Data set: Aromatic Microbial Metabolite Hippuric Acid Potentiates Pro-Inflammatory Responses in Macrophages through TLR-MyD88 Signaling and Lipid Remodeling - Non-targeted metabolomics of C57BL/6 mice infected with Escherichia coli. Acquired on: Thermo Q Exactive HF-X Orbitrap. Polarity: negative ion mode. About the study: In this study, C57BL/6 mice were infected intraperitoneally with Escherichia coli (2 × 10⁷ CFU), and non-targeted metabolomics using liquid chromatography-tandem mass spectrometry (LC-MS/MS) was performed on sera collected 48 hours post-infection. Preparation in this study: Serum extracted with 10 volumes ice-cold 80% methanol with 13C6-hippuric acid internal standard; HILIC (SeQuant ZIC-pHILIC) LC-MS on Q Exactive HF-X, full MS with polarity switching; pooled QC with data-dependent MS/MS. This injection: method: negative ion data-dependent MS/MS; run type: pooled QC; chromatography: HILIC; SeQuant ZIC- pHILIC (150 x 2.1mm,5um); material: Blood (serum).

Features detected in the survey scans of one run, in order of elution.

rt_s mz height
591 239.0169 3.0e6
591 150.0310 1.8e6
591 89.0245 1.5e6
591 247.0310 1.1e6
591 115.0765 1.0e6
591 260.9988 3.3e5
591 250.9467 3.1e5
593 101.0244 5.2e6
593 105.9895 2.7e6
593 117.9287 2.3e6
593 200.9498 9.7e5
594 84.0092 3.8e6
594 244.9398 2.8e6
595 150.0310 2.8e6
595 105.0379 6.5e5
595 143.9157 5.8e5
595 227.9370 4.0e5
595 249.9566 3.1e5
596 101.0245 5.6e6
596 78.9591 4.0e5
597 229.0121 1.1e6
598 117.9287 2.4e6
598 76.9701 7.1e5
599 178.9034 1.0e6
600 195.9060 2.3e6
600 161.9137 1.5e6
600 100.9856 3.6e5
601 96.9697 4.2e6
601 140.0119 1.7e6
601 143.1078 1.3e6
601 196.8950 4.2e5
602 114.9341 1.0e6
603 216.8540 2.9e6
603 294.8314 2.8e6
603 278.9816 6.7e5
603 217.8542 6.5e5
603 214.8596 3.3e5
604 78.9591 4.4e6
604 219.1757 3.2e6
604 179.0563 3.0e6
605 133.0143 4.0e6
605 105.9895 2.4e6
605 176.9361 8.8e5
605 352.8500 5.1e5
605 275.8724 3.9e5
605 333.0597 3.8e5
606 274.8727 2.6e6
606 174.9471 1.1e6
606 85.9996 6.6e5
607 179.0562 3.4e6
607 199.9695 2.9e6
607 174.9568 2.8e6
607 205.8953 4.6e5
607 197.8951 2.6e6
607 178.8844 2.2e6
607 254.9136 1.5e6
607 75.0088 6.7e5
607 236.9029 5.9e5
607 354.8390 4.5e5
608 176.9361 3.3e6
608 194.9007 1.2e6
608 334.8800 1.2e6
608 198.8933 6.8e5
609 296.8204 4.3e6
609 105.9894 2.3e6
609 89.0245 2.3e6
609 91.0221 1.6e6
609 292.9238 1.4e6
609 115.0765 1.1e6
609 156.9461 7.7e5
609 412.8827 3.8e5
609 98.9738 3.2e5
610 143.1077 1.6e6
610 414.8465 1.3e6
610 314.9057 8.5e5
610 512.8236 5.9e5
610 294.8260 3.7e5
611 216.9286 1.0e6
612 133.0192 3.6e5
612 436.8284 3.4e5
612 250.8565 3.3e5
613 230.9915 8.2e5
613 133.0090 3.2e5
614 275.0220 1.2e6
614 71.0138 5.3e5
614 274.0255 3.3e5
614 232.9397 2.7e6
614 89.0245 2.6e6
614 133.4618 7.6e5
614 132.5689 7.5e5
614 115.9207 6.6e5
614 331.9480 4.7e5
616 133.0018 4.4e5
618 138.0196 2.5e6
618 230.9970 2.2e6
618 157.1234 1.7e6
618 578.9785 6.7e5
618 274.1412 4.5e5
619 425.0813 3.1e6
619 481.0011 3.0e6
619 89.0245 2.0e6
619 239.9968 7.7e5
620 84.0091 4.0e6
620 105.9894 2.3e6
621 93.0346 3.2e6
621 91.0221 1.5e6
621 115.0764 1.0e6
622 135.0299 2.0e6
622 157.1234 1.5e6
622 207.0148 6.0e5
623 219.1756 3.2e6
623 306.9402 6.9e5
624 138.0197 2.1e6
624 259.0226 1.0e6
624 115.0765 9.9e5
624 289.0333 4.2e5
625 84.0091 4.0e6
628 105.9894 2.3e6
628 76.9701 5.8e5
629 78.9591 3.5e6
630 93.0346 2.9e6
630 156.9461 8.1e5
631 114.9341 8.1e5
631 352.8499 3.7e5
633 91.0221 1.4e6
634 156.9461 7.2e5
634 258.9919 3.2e5
635 78.9591 2.6e6
635 216.8539 2.0e6
635 89.0245 1.2e6
636 115.0765 9.4e5
638 117.9287 1.8e6
638 114.9341 8.0e5
638 101.0244 7.0e5
639 216.8539 2.5e6
639 91.0221 1.4e6
640 115.0765 9.3e5
641 138.0197 2.1e6
642 174.9567 3.5e6
642 93.0346 3.0e6
642 117.9287 1.9e6
642 89.0245 1.2e6
642 192.9115 4.4e5
643 195.9059 1.3e6
643 114.9341 8.4e5
643 75.0088 5.9e5
644 84.0091 3.9e6
644 259.0226 2.7e6
644 78.9590 1.8e6
644 358.9481 3.8e5
645 138.0197 2.1e6
645 115.0765 9.9e5
645 101.0608 9.7e5
645 156.9461 9.1e5
645 87.0452 6.6e5
646 93.0346 3.1e6
646 216.8540 2.7e6
646 272.8835 2.2e6
646 117.9287 1.9e6
646 209.0304 4.7e5
647 105.9894 1.9e6
647 89.0245 1.2e6
647 174.9567 3.9e6
648 161.9137 1.6e6
648 217.8541 5.4e5
649 84.0092 3.6e6
649 294.8313 3.2e6
649 143.9156 3.2e5
650 93.0346 2.9e6
650 219.1756 2.9e6
650 105.9894 1.9e6
650 78.9591 1.5e6
650 178.9033 8.8e5
651 117.9287 2.0e6
651 350.8609 4.3e5
652 91.0221 1.5e6
652 87.0452 6.5e5
652 273.8834 3.9e5
653 174.9567 4.8e6
653 138.0197 2.1e6
653 121.0295 1.2e6
653 123.9887 3.5e5
655 93.0346 2.8e6
656 184.9857 1.3e6
657 156.9461 2.1e6
657 667.0663 1.8e6
657 611.1460 1.8e6
657 305.0690 6.7e5
657 333.0289 6.1e5
658 89.0245 1.2e6
659 78.9591 1.3e6
659 115.0765 9.6e5
659 284.9112 7.0e5
661 91.0221 1.8e6
661 214.9368 1.3e6
661 274.1412 5.0e5
662 165.0406 3.5e5
663 86.9747 5.3e6
663 219.1755 2.8e6
663 138.0196 2.3e6
